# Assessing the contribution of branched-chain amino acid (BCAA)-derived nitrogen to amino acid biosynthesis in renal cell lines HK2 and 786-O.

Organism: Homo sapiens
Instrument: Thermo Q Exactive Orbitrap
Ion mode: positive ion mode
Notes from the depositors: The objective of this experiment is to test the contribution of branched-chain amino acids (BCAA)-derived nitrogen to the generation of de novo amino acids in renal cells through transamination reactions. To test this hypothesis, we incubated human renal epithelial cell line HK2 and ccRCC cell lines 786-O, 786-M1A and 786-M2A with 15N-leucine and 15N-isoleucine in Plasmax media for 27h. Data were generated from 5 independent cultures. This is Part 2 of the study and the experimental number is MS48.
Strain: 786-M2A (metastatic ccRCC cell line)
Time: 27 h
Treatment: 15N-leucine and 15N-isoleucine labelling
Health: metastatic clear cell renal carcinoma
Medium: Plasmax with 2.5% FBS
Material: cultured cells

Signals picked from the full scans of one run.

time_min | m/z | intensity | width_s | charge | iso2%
19.17 | 82.013 | 9.7e4 | 164 | - | -
19.25 | 316.283 | 1.2e5 | 148 | - | -
19.25 | 618.818 | 9.4e4 | 30 | - | -
19.28 | 212.080 | 8.7e4 | 27 | - | -
19.30 | 618.943 | 9.2e4 | 13 | - | -
19.30 | 710.787 | 9.1e4 | 62 | - | -
19.34 | 707.079 | 1.1e5 | 9 | - | -
19.34 | 618.569 | 9.6e4 | 8 | - | -
19.38 | 710.929 | 1.6e5 | 16 | - | -
19.40 | 709.930 | 1.2e5 | 26 | - | -
19.42 | 98.984 | 9.0e5 | 9 | - | -
19.42 | 710.075 | 8.5e4 | 17 | - | -
19.47 | 332.278 | 2.8e5 | 144 | - | -
19.47 | 157.028 | 2.4e5 | 195 | - | -
19.49 | 98.984 | 9.9e5 | 20 | - | -
19.49 | 147.168 | 2.8e5 | 213 | - | -
19.49 | 271.142 | 9.0e4 | 22 | - | -
19.51 | 147.162 | 1.5e5 | 207 | - | -
19.51 | 100.039 | 1.2e5 | 225 | - | -
19.51 | 156.076 | 1.1e5 | 129 | - | -
19.51 | 327.026 | 9.4e4 | 93 | - | -
19.60 | 137.070 | 2.9e5 | 5 | - | -
19.60 | 132.076 | 1.0e5 | 74 | - | -
19.62 | 212.084 | 2.1e5 | 56 | - | -
19.64 | 88.075 | 8.8e5 | 90 | - | -
19.64 | 212.125 | 1.3e5 | 20 | - | -
19.66 | 165.067 | 9.5e4 | 105 | - | -
19.66 | 143.010 | 8.5e4 | 75 | - | -
19.73 | 215.163 | 1.9e5 | 247 | - | -
19.73 | 124.041 | 1.0e5 | 22 | - | -
19.75 | 140.021 | 1.4e5 | 201 | - | -
19.75 | 618.694 | 1.1e5 | 21 | - | -
19.75 | 622.314 | 1.0e5 | 14 | - | -
19.82 | 166.064 | 1.3e5 | 188 | - | -
19.84 | 111.044 | 9.1e4 | 119 | - | -
19.90 | 618.819 | 1.2e5 | 26 | - | -
19.92 | 116.001 | 1.7e5 | 169 | - | -
19.92 | 125.037 | 1.4e5 | 161 | - | -
19.95 | 143.039 | 8.1e5 | 93 | - | -
19.95 | 164.066 | 7.5e5 | 203 | - | -
19.97 | 710.217 | 1.5e5 | 17 | - | -
19.97 | 124.041 | 1.2e5 | 16 | - | -
19.99 | 212.985 | 1.0e5 | 143 | - | -
20.01 | 710.075 | 9.0e4 | 14 | - | -
20.01 | 212.124 | 8.4e4 | 13 | - | -
20.06 | 711.215 | 8.5e4 | 13 | - | -
20.08 | 202.068 | 1.3e5 | 157 | - | -
20.08 | 327.027 | 9.1e4 | 89 | - | -
20.08 | 164.091 | 8.5e4 | 167 | - | -
20.10 | 223.050 | 1.3e5 | 202 | - | -
20.10 | 710.644 | 8.5e4 | 10 | - | -
20.12 | 212.080 | 8.6e4 | 18 | - | -
20.17 | 102.013 | 8.4e4 | 57 | - | -
20.19 | 98.984 | 8.7e5 | 67 | - | -
20.21 | 159.065 | 1.5e5 | 243 | - | -
20.21 | 212.080 | 8.8e4 | 8 | - | -
20.27 | 166.046 | 1.7e5 | 177 | - | -
20.27 | 710.075 | 1.1e5 | 8 | - | -
20.30 | 256.058 | 1.3e5 | 137 | - | -
20.32 | 163.029 | 8.8e4 | 60 | - | -
20.32 | 618.819 | 8.7e4 | 14 | - | -
20.36 | 123.040 | 8.4e5 | 205 | - | -
20.36 | 104.107 | 8.3e4 | 113 | - | -
20.40 | 306.253 | 2.9e5 | 260 | - | -
20.47 | 372.064 | 2.8e5 | 133 | - | -
20.49 | 212.084 | 2.2e5 | 51 | - | -
20.49 | 212.063 | 1.1e5 | 63 | - | -
20.51 | 124.041 | 1.2e5 | 25 | - | -
20.54 | 143.039 | 9.1e5 | 35 | 1 | -
20.54 | 181.028 | 1.0e5 | 128 | - | -
20.56 | 119.039 | 3.2e5 | 134 | - | -
20.56 | 284.196 | 2.0e5 | 149 | - | -
20.56 | 124.041 | 1.3e5 | 7 | - | -
20.56 | 197.016 | 1.0e5 | 109 | - | -
20.56 | 159.007 | 9.9e4 | 121 | - | -
20.58 | 304.265 | 1.2e5 | 271 | - | -
20.58 | 162.075 | 8.6e4 | 72 | - | -
20.60 | 152.128 | 1.6e5 | 224 | - | -
20.62 | 120.023 | 1.6e5 | 83 | - | -
20.64 | 169.085 | 8.8e4 | 20 | - | -
20.67 | 275.103 | 1.2e5 | 83 | - | -
20.73 | 196.080 | 2.8e5 | 213 | - | -
20.77 | 216.066 | 9.2e5 | 125 | 1 | -
20.77 | 143.039 | 8.7e5 | 55 | - | -
20.77 | 124.096 | 1.1e5 | 123 | - | -
20.84 | 193.094 | 2.1e5 | 99 | - | -
20.84 | 212.080 | 9.5e4 | 20 | - | -
20.84 | 171.959 | 8.8e4 | 117 | - | -
20.86 | 141.050 | 2.6e5 | 189 | - | -
20.89 | 182.023 | 6.9e5 | 205 | - | -
20.89 | 374.061 | 2.5e5 | 146 | - | -
20.89 | 127.111 | 1.5e5 | 174 | - | -
20.89 | 376.058 | 1.0e5 | 43 | - | -
20.91 | 212.105 | 2.4e5 | 202 | - | -
20.91 | 236.896 | 1.1e5 | 94 | - | -
20.91 | 445.163 | 1.1e5 | 35 | - | -
20.95 | 140.997 | 2.8e5 | 162 | - | -
20.95 | 212.103 | 2.0e5 | 159 | - | -
20.95 | 213.093 | 1.9e5 | 196 | - | -
20.95 | 304.262 | 9.4e4 | 257 | - | -
20.97 | 289.227 | 1.2e5 | 244 | - | -
20.97 | 166.974 | 9.6e4 | 26 | - | -
20.99 | 98.984 | 9.5e5 | 8 | - | -
20.99 | 462.145 | 2.8e5 | 247 | 1 | -
20.99 | 227.102 | 1.9e5 | 118 | - | -
20.99 | 124.041 | 1.1e5 | 42 | - | -
21.01 | 236.112 | 3.4e5 | 227 | - | -
21.01 | 215.093 | 1.4e5 | 161 | - | -
21.01 | 307.189 | 8.9e4 | 42 | - | -
21.04 | 126.052 | 1.0e5 | 56 | - | -
21.06 | 171.137 | 1.1e5 | 179 | - | -
21.06 | 212.108 | 9.5e4 | 174 | - | -
21.10 | 212.127 | 1.4e5 | 36 | - | -
21.10 | 327.027 | 9.7e4 | 14 | - | -
21.14 | 137.045 | 9.9e4 | 29 | - | -
21.16 | 212.064 | 1.2e5 | 44 | - | -
21.16 | 146.081 | 1.1e5 | 246 | - | -
21.18 | 173.092 | 1.2e5 | 54 | - | -
21.18 | 614.481 | 1.1e5 | 19 | - | -
21.18 | 343.294 | 1.0e5 | 18 | - | -
21.18 | 144.065 | 1.0e5 | 57 | - | -
21.18 | 584.470 | 9.6e4 | 12 | - | -
21.21 | 570.455 | 1.9e5 | 13 | 1 | -
21.21 | 254.173 | 1.7e5 | 43 | - | -
21.23 | 232.190 | 5.5e5 | 31 | 1 | -
21.23 | 526.429 | 2.5e5 | 16 | 1 | -
21.23 | 468.388 | 2.3e5 | 20 | 1 | -
21.23 | 556.439 | 9.6e4 | 27 | - | -
21.23 | 252.158 | 9.2e4 | 93 | - | -
21.25 | 251.174 | 3.9e5 | 43 | - | -
21.25 | 482.403 | 3.7e5 | 16 | 1 | -
21.25 | 424.362 | 2.6e5 | 17 | 1 | -
21.25 | 106.086 | 2.4e5 | 274 | - | -
21.25 | 406.221 | 1.3e5 | 25 | - | -
21.25 | 199.179 | 1.1e5 | 247 | - | -
21.25 | 187.143 | 9.1e4 | 100 | - | -
21.25 | 132.964 | 8.3e4 | 72 | - | -
21.27 | 260.221 | 6.2e5 | 21 | 1 | -
21.27 | 496.419 | 1.6e5 | 22 | - | -
21.27 | 130.966 | 1.5e5 | 88 | - | -
21.27 | 540.445 | 1.2e5 | 18 | - | -
21.27 | 304.229 | 1.2e5 | 276 | - | -
21.29 | 332.161 | 2.2e5 | 21 | - | -
21.31 | 98.984 | 1.1e6 | 27 | - | -
21.31 | 316.187 | 1.0e6 | 20 | 1 | -
21.31 | 438.377 | 4.6e5 | 14 | 1 | -
21.31 | 380.336 | 2.9e5 | 17 | 1 | -
21.31 | 282.203 | 1.9e5 | 23 | - | -
21.31 | 313.189 | 1.6e5 | 17 | - | -
21.31 | 154.122 | 1.4e5 | 50 | - | -
21.31 | 161.095 | 1.3e5 | 40 | - | -
21.31 | 327.025 | 1.2e5 | 25 | - | -
21.31 | 256.174 | 1.0e5 | 17 | - | -
21.31 | 294.205 | 9.0e4 | 30 | - | -
21.34 | 394.351 | 4.8e5 | 14 | 1 | -
21.34 | 452.393 | 2.6e5 | 12 | - | -
21.34 | 330.216 | 1.2e5 | 22 | - | -
21.34 | 271.200 | 1.0e5 | 21 | - | -
21.34 | 234.184 | 9.8e4 | 34 | - | -
21.34 | 212.164 | 9.6e4 | 36 | - | -
21.34 | 214.179 | 8.3e4 | 33 | - | -
21.36 | 220.132 | 2.2e5 | 20 | - | -
21.36 | 85.051 | 1.8e5 | 110 | - | -
21.38 | 336.309 | 2.0e5 | 18 | - | -
21.40 | 350.325 | 3.1e5 | 17 | 1 | -
21.40 | 408.367 | 2.7e5 | 14 | 1 | -
21.40 | 326.208 | 2.3e5 | 16 | - | -
21.40 | 304.232 | 8.9e4 | 216 | - | -
21.42 | 237.195 | 2.3e5 | 44 | - | -
21.42 | 230.247 | 2.0e5 | 16 | - | -
21.42 | 327.027 | 1.1e5 | 133 | - | -
21.45 | 338.265 | 8.4e5 | 14 | 1 | -
21.45 | 364.341 | 2.1e5 | 14 | - | -
21.45 | 329.024 | 1.0e5 | 30 | - | -
21.45 | 354.239 | 9.2e4 | 12 | - | -
21.45 | 144.987 | 8.6e4 | 21 | - | -
21.47 | 244.226 | 2.4e5 | 14 | - | -
21.47 | 348.027 | 1.8e5 | 270 | - | -
21.47 | 209.164 | 1.7e5 | 25 | - | -
21.47 | 301.140 | 1.7e5 | 21 | - | -
21.47 | 250.118 | 1.1e5 | 25 | - | -
21.47 | 224.164 | 1.0e5 | 33 | - | -
21.47 | 278.210 | 9.6e4 | 14 | - | -
21.49 | 290.185 | 3.4e5 | 23 | 1 | -
21.49 | 258.278 | 2.2e5 | 17 | - | -
21.49 | 306.299 | 1.4e5 | 13 | - | -
21.49 | 150.026 | 1.2e5 | 49 | - | -
21.49 | 248.175 | 1.1e5 | 17 | - | -
21.49 | 289.272 | 9.6e4 | 18 | - | -
21.49 | 186.112 | 9.0e4 | 62 | - | -
21.49 | 235.180 | 9.0e4 | 35 | - | -
21.51 | 205.085 | 2.1e5 | 18 | - | -
21.51 | 238.179 | 1.9e5 | 36 | - | -
21.51 | 121.966 | 1.8e5 | 89 | - | -
21.51 | 315.252 | 1.2e5 | 17 | - | -
21.51 | 196.169 | 1.1e5 | 26 | - | -
21.51 | 228.195 | 1.0e5 | 48 | - | -
21.51 | 123.964 | 1.0e5 | 56 | - | -
21.53 | 208.169 | 1.7e5 | 20 | - | -
21.53 | 292.283 | 1.0e5 | 25 | - | -
21.56 | 344.314 | 2.2e5 | 16 | - | -
21.56 | 272.257 | 1.4e5 | 18 | - | -
21.56 | 366.296 | 9.2e4 | 14 | - | -
21.58 | 98.984 | 1.0e6 | 26 | - | -
21.58 | 180.101 | 1.7e5 | 48 | - | -
21.58 | 179.106 | 8.8e4 | 160 | - | -
21.58 | 211.169 | 8.5e4 | 127 | - | -
21.60 | 247.179 | 1.1e5 | 22 | - | -
21.62 | 200.200 | 2.3e5 | 21 | - | -
21.62 | 186.185 | 1.1e5 | 31 | - | -
21.62 | 221.153 | 9.7e4 | 27 | - | -
21.62 | 222.184 | 8.5e4 | 25 | - | -
21.64 | 228.231 | 1.3e5 | 22 | - | -
21.66 | 254.247 | 9.4e4 | 21 | - | -
21.68 | 220.169 | 8.3e5 | 21 | 1 | -
21.68 | 306.245 | 9.5e4 | 29 | - | -
21.71 | 202.179 | 3.8e5 | 93 | - | -
21.71 | 139.123 | 9.3e4 | 41 | - | -
21.71 | 447.345 | 8.7e4 | 27 | - | -
21.73 | 144.988 | 1.1e5 | 21 | - | -
21.81 | 419.314 | 1.6e5 | 39 | - | -
21.85 | 181.169 | 1.1e5 | 32 | - | -
21.96 | 144.975 | 9.7e4 | 39 | - | -
22.05 | 372.231 | 3.6e5 | 25 | 1 | -
22.09 | 144.987 | 9.7e4 | 27 | - | -
22.14 | 151.032 | 1.1e6 | 35 | 1 | 6
22.14 | 100.112 | 1.0e6 | 263 | - | -
22.18 | 83.060 | 9.8e5 | 61 | - | -
22.18 | 98.984 | 8.0e5 | 14 | - | -
22.27 | 100.112 | 1.2e6 | 8 | - | -
22.31 | 98.984 | 7.9e5 | 13 | - | -
22.31 | 144.977 | 8.5e4 | 9 | - | -
22.33 | 83.060 | 1.0e6 | 13 | - | -
22.44 | 100.112 | 1.1e6 | 10 | - | -
22.44 | 462.359 | 1.0e5 | 65 | - | -
22.46 | 83.060 | 1.1e6 | 12 | - | -
22.53 | 144.988 | 1.0e5 | 25 | - | -
22.59 | 100.112 | 1.2e6 | 9 | - | -
22.63 | 144.987 | 9.7e4 | 8 | - | -
22.74 | 98.984 | 7.8e5 | 19 | - | -
22.74 | 144.987 | 8.9e4 | 13 | - | -
22.78 | 358.215 | 1.7e5 | 34 | - | -
22.78 | 144.976 | 1.1e5 | 47 | - | -
22.96 | 98.984 | 8.1e5 | 8 | - | -
22.98 | 315.299 | 1.5e5 | 36 | - | -
23.08 | 144.976 | 8.8e4 | 21 | - | -
23.17 | 98.984 | 7.2e5 | 41 | - | -
23.32 | 144.987 | 9.7e4 | 50 | - | -
23.45 | 144.988 | 9.7e4 | 45 | - | -
23.60 | 144.976 | 9.9e4 | 26 | - | -
23.62 | 304.298 | 9.2e5 | 34 | 1 | -
23.80 | 98.984 | 6.7e5 | 5 | - | -
23.86 | 84.044 | 9.2e5 | 25 | - | -
23.92 | 98.984 | 7.6e5 | 15 | - | -
23.97 | 144.976 | 8.6e4 | 23 | - | -
24.23 | 98.984 | 7.0e5 | 23 | - | -
24.31 | 144.976 | 9.7e4 | 36 | - | -
24.62 | 98.984 | 6.6e5 | 10 | - | -
24.68 | 98.984 | 6.4e5 | 8 | - | -
24.77 | 137.154 | 9.4e4 | 9 | - | -
24.81 | 98.984 | 6.8e5 | 5 | - | -
